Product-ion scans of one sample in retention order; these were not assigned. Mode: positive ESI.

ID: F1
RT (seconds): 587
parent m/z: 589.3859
Peak m/z|Relative intensity
313.177|9999
589.387|8110
314.182|1638
334.243|1554
352.248|1233
291.197|861
313.273|828
574.446|743
121.099|625
171.123|625
271.252|608
277.178|608
294.202|608
587.257|608
147.122|591
109.102|540
586.427|473
335.251|456
570.420|439

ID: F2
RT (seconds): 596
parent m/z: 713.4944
Peak m/z|Relative intensity
713.494|9999
487.360|750
705.558|703
349.198|656
136.065|641
627.425|641
123.120|594
216.100|547
543.343|547
206.125|469
643.405|422
375.183|406
203.119|391
584.401|375

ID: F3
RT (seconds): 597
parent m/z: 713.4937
Peak m/z|Relative intensity
713.495|9999
175.129|958
711.470|665
368.227|601
121.091|568
414.303|568
352.281|552
695.496|471
710.600|471
415.263|438
487.336|406
584.445|406
711.311|406
643.417|390

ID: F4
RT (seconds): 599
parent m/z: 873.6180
Peak m/z|Relative intensity
441.295|9999
455.310|8774
442.298|3154
456.311|3103
457.329|2328
453.307|1448
315.155|1258
443.315|1103
710.666|1069
457.266|914
457.364|845
855.529|810
291.226|742
640.371|742
580.308|707
160.082|673
395.190|655
427.293|655
100.109|638
209.110|638
458.373|638
544.389|638
442.384|621
454.389|621
459.395|621
661.297|603
873.606|603
247.203|517
401.261|448
662.304|448
827.436|448
692.634|414

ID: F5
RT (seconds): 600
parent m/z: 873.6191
Peak m/z|Relative intensity
455.312|9999
441.295|8422
456.317|3808
442.301|2697
315.155|1506
856.544|986
453.301|904
457.321|890
455.251|822
454.297|685
264.267|671
710.657|630
457.274|575
135.084|534
507.237|479
711.666|479
813.578|425
316.163|384
458.333|384
262.257|370
535.261|370
247.202|356
445.304|356
443.299|342
165.093|329
329.182|329
871.483|329

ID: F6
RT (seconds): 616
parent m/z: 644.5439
Peak m/z|Relative intensity
644.541|9999
294.242|3601
235.204|2138
130.085|2064
312.253|1988
642.465|1858
626.528|1744
114.054|1670
598.495|1426
109.099|1407
322.273|1276
580.486|1163
123.118|1144
276.229|1088
641.461|1088
172.137|1013
627.537|975
313.254|938
330.265|919
627.492|919
340.278|900
331.264|882
641.403|863
151.056|844
175.137|807
217.199|769
259.204|751
599.506|751
191.142|732
295.222|732
391.312|694
121.095|676
234.223|676
236.233|676
156.102|657
297.253|657

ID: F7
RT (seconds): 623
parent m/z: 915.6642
Peak m/z|Relative intensity
469.325|9999
470.328|2629
913.587|1961
685.382|991
659.360|895
589.333|876
151.081|819
471.333|800
145.052|762
749.531|743
329.181|724
221.058|705
855.586|705
162.104|685
851.519|666
657.344|629
751.520|609
856.585|609
115.076|571
835.525|514
913.497|476

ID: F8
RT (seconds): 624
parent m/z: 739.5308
Peak m/z|Relative intensity
739.530|9999
262.244|1124
380.323|933
280.263|914
335.255|876
439.380|800
307.223|781
538.494|762
152.072|743
737.482|724
240.235|705
241.066|705
191.137|666
203.193|666
333.197|666
415.252|666
723.436|666
545.452|648
562.513|648
724.571|629
121.066|571
736.464|533
285.235|514
132.094|495
328.274|495
311.250|476
593.424|476
737.572|476
470.341|457
735.437|457
737.629|457

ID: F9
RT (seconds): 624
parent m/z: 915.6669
Peak m/z|Relative intensity
469.327|9999
470.334|3676
913.589|1498
469.285|1265
915.653|1012
611.286|953
313.172|681
395.146|681
913.500|622
150.092|525
789.986|525
912.553|486

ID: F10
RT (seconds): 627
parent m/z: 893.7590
Peak m/z|Relative intensity
429.371|9999
430.373|4694
165.091|4589
163.110|1700
191.106|1083
431.377|677
219.136|557
166.093|519
215.141|519
205.126|512
303.229|451
177.091|369
247.168|369
317.238|369
289.217|354
430.322|346
174.127|339
261.184|339
410.231|331
411.362|323
233.156|309
318.255|293
667.472|293
606.285|286
428.253|278
189.129|271
206.126|271
149.099|263
891.531|263
373.318|256
109.102|248
460.264|248
448.388|226
561.374|226
137.095|218
332.257|218

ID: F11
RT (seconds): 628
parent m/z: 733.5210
Peak m/z|Relative intensity
733.522|9999
498.372|1365
236.148|1319
730.561|1244
730.520|1185
311.258|1094
312.262|914
144.099|840
203.051|795
313.270|720
468.326|704
391.252|690
501.401|600
666.469|600
164.075|585
532.477|570
469.337|555
143.109|540
111.102|495
289.174|465
301.130|465
175.131|450
286.157|420
480.298|390
729.571|390
731.441|390

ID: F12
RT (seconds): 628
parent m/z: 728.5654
Peak m/z|Relative intensity
311.257|9999
531.474|3078
312.260|2500
532.478|1769
726.407|1717
549.486|1462
498.373|1020
205.119|969
313.264|969
726.506|867
135.119|850
328.249|850
532.412|782
725.414|782
236.147|748
237.225|748
149.132|731
325.269|714
535.260|714
219.210|697
144.109|663
321.283|663
550.494|646
173.130|629
177.165|612
217.195|612
271.170|612
549.404|595
725.505|578
109.103|527
277.255|510
533.478|493
534.265|476
536.274|476
551.488|476
215.161|459

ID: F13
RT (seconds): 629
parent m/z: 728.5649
Peak m/z|Relative intensity
311.256|9999
531.472|3864
549.487|2153
312.257|1634
532.478|1577
498.371|1520
535.263|1211
121.102|961
199.153|827
236.149|807
151.150|769
109.102|731
365.319|731
446.309|731
528.229|731
161.094|692
277.997|673
388.225|673
237.217|654
163.151|635
219.204|635
95.088|615
550.493|615
133.092|596
707.447|596
233.173|577
222.226|538
277.254|519
143.087|500
313.267|481
726.523|481
468.319|461

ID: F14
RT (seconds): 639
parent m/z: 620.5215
Peak m/z|Relative intensity
620.522|9999
305.242|1023
322.254|822
291.191|806
350.225|721
600.471|705
618.463|705
359.332|688
129.075|638
325.229|621
379.327|621
201.131|604
107.093|587
250.248|537
575.467|486
473.408|470
307.161|453
569.480|453
601.456|453
314.272|436
574.279|419

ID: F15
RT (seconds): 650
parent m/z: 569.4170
Peak m/z|Relative intensity
313.176|9999
569.416|9296
314.180|2494
119.086|601
262.246|601
566.614|563
315.182|524
105.060|499
120.085|486
567.438|486
95.077|473
312.316|473
566.361|460
548.360|448
107.086|435
567.340|384
282.279|358
548.485|345
549.516|332
133.100|307

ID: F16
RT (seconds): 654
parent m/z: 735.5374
Peak m/z|Relative intensity
735.537|9999
236.149|3139
732.573|2907
733.579|2868
308.150|1938
173.133|1570
733.525|1531
553.511|1376
469.326|1085
494.332|1027
500.395|969
248.126|814
498.377|814
733.674|795
210.083|775
534.484|756
113.053|737
315.276|737
123.118|717
418.334|698
588.473|698
171.115|678
475.385|678
503.401|678
266.132|659
162.116|601
237.149|601
499.381|581
474.384|562
550.402|562
265.176|543
335.226|543
472.363|543
144.104|523
255.206|523
312.265|523

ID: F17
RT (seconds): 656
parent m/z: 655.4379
Peak m/z|Relative intensity
225.074|9999
655.443|3581
467.335|3034
151.077|2488
207.064|2173
179.070|2073
197.077|1692
226.080|1659
337.202|1476
653.483|1410
243.083|1277
264.121|1161
355.213|1161
282.130|1094
468.339|1011
133.062|995
546.375|929
133.087|895
162.112|895
236.147|829
331.222|812
236.199|779
395.256|730
189.062|696
107.084|680
434.261|663
121.104|647
186.012|647
309.280|647
544.364|647
447.349|630
215.085|614
236.123|597
224.909|580
264.268|580
190.124|531

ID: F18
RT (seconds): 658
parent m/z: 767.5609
Peak m/z|Relative intensity
767.562|9999
313.273|1435
602.405|792
151.150|710
311.251|693
566.522|693
307.726|627
466.353|627
492.191|627
314.262|611
135.121|594
149.029|594
262.253|594
513.325|594
312.264|561
765.546|544
233.225|511
118.088|495
239.238|495

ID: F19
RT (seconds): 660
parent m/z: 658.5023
Peak m/z|Relative intensity
225.076|9999
658.500|7006
380.217|5781
172.134|5336
355.207|3884
382.215|3615
207.065|3059
467.329|2990
362.206|2566
179.068|2254
579.456|2232
546.378|2209
133.062|1764
243.081|1719
364.209|1719
656.450|1540
655.445|1517
183.136|1495
165.056|1473
381.223|1451
489.328|1428
227.094|1361
337.199|1361
446.342|1295
189.049|1227
344.211|1227
173.135|1161
151.073|1138
392.319|1138
656.489|1116
226.079|1094
434.255|1071
189.102|937
385.328|937
549.343|937
197.085|893

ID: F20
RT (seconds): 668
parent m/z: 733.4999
Peak m/z|Relative intensity
733.500|9999
381.241|2080
236.147|2015
382.241|847
144.102|821
731.548|680
289.100|578
474.372|578
494.346|552
495.408|552
123.118|539
731.490|539
485.279|514
339.122|501
475.382|501
432.359|488
251.115|475
731.295|475
161.104|462
368.228|462
131.041|449
383.235|449
398.323|449
730.541|436
476.327|411
495.347|398
496.349|398
381.208|385
475.256|372
279.129|359
455.277|359
516.236|359
320.142|347
713.511|347
498.381|308

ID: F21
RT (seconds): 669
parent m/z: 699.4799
Peak m/z|Relative intensity
699.479|9999
613.442|3305
614.448|1277
527.399|965
639.457|515
615.451|493
598.449|461
673.914|440
195.065|429
696.479|418
640.452|408
129.059|397
580.421|397
697.534|386
561.339|376
461.407|333
213.083|322
235.200|300
529.409|290
592.452|279
155.075|258

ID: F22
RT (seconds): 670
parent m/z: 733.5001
Peak m/z|Relative intensity
733.500|9999
236.150|1942
494.342|1086
381.239|1055
417.311|1024
474.379|994
269.112|734
501.401|734
730.527|718
500.384|688
714.548|673
731.575|657
177.173|627
298.115|612
382.250|612
224.118|566
668.450|566
498.370|550
173.127|535
176.111|535
481.417|535
484.388|535
731.514|459
190.061|413
327.121|413
368.229|413
423.299|413
495.349|413
496.373|413
393.329|398
409.271|398
666.472|398
289.103|382

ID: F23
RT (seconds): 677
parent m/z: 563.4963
Peak m/z|Relative intensity
563.499|9999
561.409|968
561.361|927
269.173|867
561.523|846
193.165|746
153.090|726
205.176|726
173.124|705
206.165|705
230.054|705
309.334|645
191.107|605
310.311|605
159.110|484

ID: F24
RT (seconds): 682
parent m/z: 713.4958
Peak m/z|Relative intensity
713.493|9999
711.534|3220
628.461|2457
627.458|2267
542.412|1780
629.472|1144
157.108|784
251.122|763
169.121|742
195.069|742
289.202|742
710.647|742
233.165|508

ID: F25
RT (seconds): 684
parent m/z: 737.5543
Peak m/z|Relative intensity
737.555|9999
735.454|1030
735.518|974
734.504|827
735.632|809
409.276|772
555.509|772
584.572|680
151.145|643
481.352|643
522.404|588
383.252|515
733.571|496
734.596|460
554.549|441

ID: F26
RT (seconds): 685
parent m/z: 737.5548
Peak m/z|Relative intensity
737.556|9999
734.497|2152
521.394|1455
735.521|1455
733.596|1188
392.266|1086
283.266|901
127.152|799
236.157|779
733.494|758
222.132|738
248.133|717
299.185|717
735.595|697
734.595|655
381.244|635
735.459|635
145.114|533
522.401|512
391.224|492

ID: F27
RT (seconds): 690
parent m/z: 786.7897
Peak m/z|Relative intensity
279.158|9999
297.171|4023
261.140|3137
353.253|2929
233.140|2810
280.159|2573
786.787|2544
617.566|2425
251.156|2041
677.603|1953
205.141|1568
215.125|1509
596.568|1509
207.153|1479
678.616|1479
707.733|1479
234.144|1450
262.148|1420
298.178|1390
784.763|1361
219.121|1332
283.334|1301
409.328|1272
729.708|1272
595.575|1213
167.140|1183
397.688|1183
205.118|1065
562.595|1036
754.264|1036
207.186|1006
595.531|976
251.125|947
708.732|947
159.118|887
289.215|858

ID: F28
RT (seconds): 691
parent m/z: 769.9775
Peak m/z|Relative intensity
769.979|9999
767.960|1368
766.949|1170
187.142|861
466.251|839
497.565|839
765.932|839
767.006|839
767.273|817
350.375|795
424.490|706
279.222|684
499.569|662
465.533|596
554.701|596
498.576|530
607.818|530

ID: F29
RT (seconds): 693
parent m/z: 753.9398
Peak m/z|Relative intensity
753.940|9999
497.565|5283
498.568|2309
752.042|1487
499.577|959
175.229|900
132.168|861
176.224|803
751.928|528
203.233|470

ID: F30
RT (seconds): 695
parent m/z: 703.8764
Peak m/z|Relative intensity
703.877|9999
591.695|4865
479.510|2169
592.703|1372
701.896|938
182.147|750
210.192|668
367.330|551
327.314|528
117.125|481
269.330|469
322.320|446
591.174|446
235.183|434
461.493|434
641.830|434
165.173|410
197.179|410
480.518|399
439.496|352
481.514|328
440.509|305
535.588|305
324.370|281
480.486|281

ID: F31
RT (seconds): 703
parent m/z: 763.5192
Peak m/z|Relative intensity
101.071|9999
763.513|1428
685.426|1045
137.136|874
389.259|810
509.322|810
425.288|789
489.285|768
102.078|618
102.128|597
567.532|576
761.564|512

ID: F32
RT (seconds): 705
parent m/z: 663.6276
Peak m/z|Relative intensity
495.394|9999
663.626|8695
439.318|6767
383.241|3955
607.551|3432
496.399|3093
551.468|2510
440.322|2450
608.555|2309
552.483|1647
384.243|1084
441.330|1064
497.409|843
385.252|823
328.155|702
382.422|702
661.708|582
307.192|502
553.481|502
327.166|482
386.416|482

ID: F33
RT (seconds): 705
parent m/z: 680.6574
Peak m/z|Relative intensity
495.394|9999
663.627|7006
664.631|5092
439.317|4004
551.472|3772
496.399|3073
607.547|1323
440.320|1203
497.405|1083
665.637|1030
552.477|951
383.240|835
608.553|447
553.486|389
666.643|339
441.332|331
117.123|244
495.301|240
664.537|240
498.404|223
495.521|207

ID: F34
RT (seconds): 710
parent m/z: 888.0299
Peak m/z|Relative intensity
591.568|9999
888.026|7045
609.587|4431
531.514|3733
592.571|3589
549.538|2688
559.522|2502
608.577|2390
532.519|1959
610.588|1631
548.523|1446
560.528|1302
593.577|1251
515.515|913
533.526|903
504.507|820
550.542|800
503.508|769
886.153|615
558.508|605
870.000|533
551.534|492
516.530|472
549.484|441
776.927|441
809.986|441
521.528|431
171.168|410
611.595|410
258.292|400
459.449|400
521.486|400
885.972|400
101.044|390
816.024|390
477.465|380

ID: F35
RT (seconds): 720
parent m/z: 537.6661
Peak m/z|Relative intensity
282.347|9999
537.669|2434
283.350|1781
535.405|829
254.292|476
535.627|423

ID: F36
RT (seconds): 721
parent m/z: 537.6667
Peak m/z|Relative intensity
282.348|9999
537.666|1957
283.350|1708
107.115|498
436.375|463
313.369|415
284.354|368
534.625|320

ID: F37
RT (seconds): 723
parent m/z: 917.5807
Peak m/z|Relative intensity
551.267|9999
552.269|7489
917.577|5878
639.273|1485
553.275|1332
830.575|1286
640.289|1271
269.076|1240
563.240|1194
608.264|1118
519.234|950
518.238|857
607.261|857
173.133|796
674.437|720
237.119|704
641.273|674
915.680|674
535.262|612
503.243|582
868.633|582
885.557|582
591.257|567
832.584|567
915.749|567
550.260|551
622.270|551
581.265|536
638.287|536
670.972|536
637.260|521
307.263|490
476.250|475
719.366|475
831.575|475
913.726|475

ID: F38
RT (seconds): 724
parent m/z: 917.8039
Peak m/z|Relative intensity
552.407|9999
551.398|8202
917.802|6606
553.410|2927
830.770|2676
639.438|1849
503.371|1274
607.409|1149
640.443|1131
547.371|1077
641.446|1059
608.394|1041
915.892|987
832.773|951
480.360|915
591.398|915
579.404|843
606.397|843
550.386|826
581.185|826
563.371|808
549.378|790
494.384|754
625.380|754
643.397|736
580.397|718
311.189|700
373.338|700
831.779|700
431.315|682
481.372|664
592.402|664
633.421|664
832.839|664
154.127|646
502.374|646

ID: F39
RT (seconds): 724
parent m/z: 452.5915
Peak m/z|Relative intensity
228.286|9999
256.319|5805
116.134|5644
200.247|5483

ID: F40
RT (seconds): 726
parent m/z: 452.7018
Peak m/z|Relative intensity
452.701|9999
228.342|2575
200.298|2330
256.384|826
201.301|570
102.139|482
116.162|482
256.354|462
368.571|384
408.508|354
114.149|285
229.345|236

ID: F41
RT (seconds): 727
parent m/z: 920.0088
Peak m/z|Relative intensity
551.533|9999
552.540|7909
591.548|7670
920.011|5341
918.020|4033
553.538|3693
677.628|2088
639.592|1704
832.973|1676
592.551|1648
830.973|1335
531.497|1221
492.501|1207
565.518|1150
503.484|1080
559.502|1080
831.964|966
538.516|923
579.537|824
833.955|810
504.496|795
642.535|795
815.943|767
563.519|724
901.977|724
554.550|710
640.592|710
536.495|696
547.495|682
532.498|668
606.560|668
493.492|654
465.443|597
506.509|597
521.498|597
550.517|597

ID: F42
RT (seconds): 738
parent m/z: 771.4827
Peak m/z|Relative intensity
771.480|9999
515.242|9599
516.246|7016
533.255|2939
517.252|1987
534.262|1692
488.251|1543
115.076|930
756.603|888
487.170|761
516.195|740
533.197|655
505.266|550
532.264|529
768.626|507

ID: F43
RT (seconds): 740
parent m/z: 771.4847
Peak m/z|Relative intensity
771.483|9999
515.243|7387
533.256|4018
516.247|3459
534.263|2096
487.250|1221
488.237|1017
517.260|946
473.172|590
534.219|448
127.040|397
158.966|356
515.340|346
517.351|336
516.185|326
133.091|295
445.221|244

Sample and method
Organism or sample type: Alcyonacea (coral)
Mass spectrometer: maXis 4G
Preparation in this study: Extracts analysed on a maXis 4G Q-TOF mass spectrometer.
Run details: method: maXis 4G, LC-MS/MS; material: coral extract
Data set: SIO coral
